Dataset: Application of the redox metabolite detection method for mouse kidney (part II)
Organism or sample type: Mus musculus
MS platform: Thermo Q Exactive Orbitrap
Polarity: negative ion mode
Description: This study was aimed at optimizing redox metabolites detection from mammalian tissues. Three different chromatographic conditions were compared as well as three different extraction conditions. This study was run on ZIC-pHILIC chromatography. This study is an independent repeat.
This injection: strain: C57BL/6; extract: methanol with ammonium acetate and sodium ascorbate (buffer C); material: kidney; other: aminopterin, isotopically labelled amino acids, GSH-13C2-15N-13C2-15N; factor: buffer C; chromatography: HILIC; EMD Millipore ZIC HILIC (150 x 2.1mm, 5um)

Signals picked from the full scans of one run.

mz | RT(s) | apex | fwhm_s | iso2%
250.058 | 381 | 1.0e5 | 9 | -
167.035 | 381 | 9.4e4 | 13 | -
273.073 | 381 | 8.8e4 | 9 | -
460.607 | 381 | 8.0e4 | 4 | -
169.087 | 381 | 7.2e4 | 9 | -
116.960 | 382 | 3.0e5 | 107 | -
129.015 | 382 | 1.7e5 | 13 | -
408.060 | 382 | 1.6e5 | 3 | -
366.105 | 382 | 1.6e5 | 6 | -
499.088 | 382 | 1.6e5 | 12 | -
86.000 | 382 | 1.4e5 | 83 | -
367.053 | 382 | 1.3e5 | 4 | -
366.050 | 382 | 1.1e5 | 12 | -
225.065 | 382 | 9.8e4 | 17 | -
210.034 | 382 | 9.5e4 | 10 | -
349.059 | 382 | 9.2e4 | 3 | -
235.121 | 382 | 8.9e4 | 37 | -
174.041 | 382 | 8.8e4 | 4 | -
265.093 | 382 | 8.7e4 | 10 | -
418.184 | 382 | 8.3e4 | 14 | -
169.098 | 382 | 7.8e4 | 10 | -
338.073 | 383 | 2.4e5 | 12 | -
172.025 | 384 | 7.4e5 | 16 | -
189.041 | 384 | 7.3e5 | 15 | -
143.046 | 384 | 3.8e5 | 24 | -
529.071 | 384 | 3.2e5 | 13 | -
193.036 | 384 | 1.3e5 | 13 | -
359.027 | 384 | 1.1e5 | 12 | -
102.028 | 384 | 8.3e4 | 12 | -
286.130 | 384 | 7.8e4 | 8 | -
145.123 | 384 | 7.1e4 | 10 | -
161.009 | 385 | 7.7e5 | 18 | -
249.055 | 385 | 7.6e5 | 15 | -
135.945 | 385 | 2.9e5 | 75 | -
173.057 | 385 | 1.3e5 | 18 | -
137.941 | 385 | 1.1e5 | 74 | -
309.073 | 385 | 1.1e5 | 12 | -
120.038 | 385 | 8.5e4 | 19 | -
137.036 | 387 | 2.2e5 | 15 | -
107.934 | 387 | 1.3e5 | 79 | -
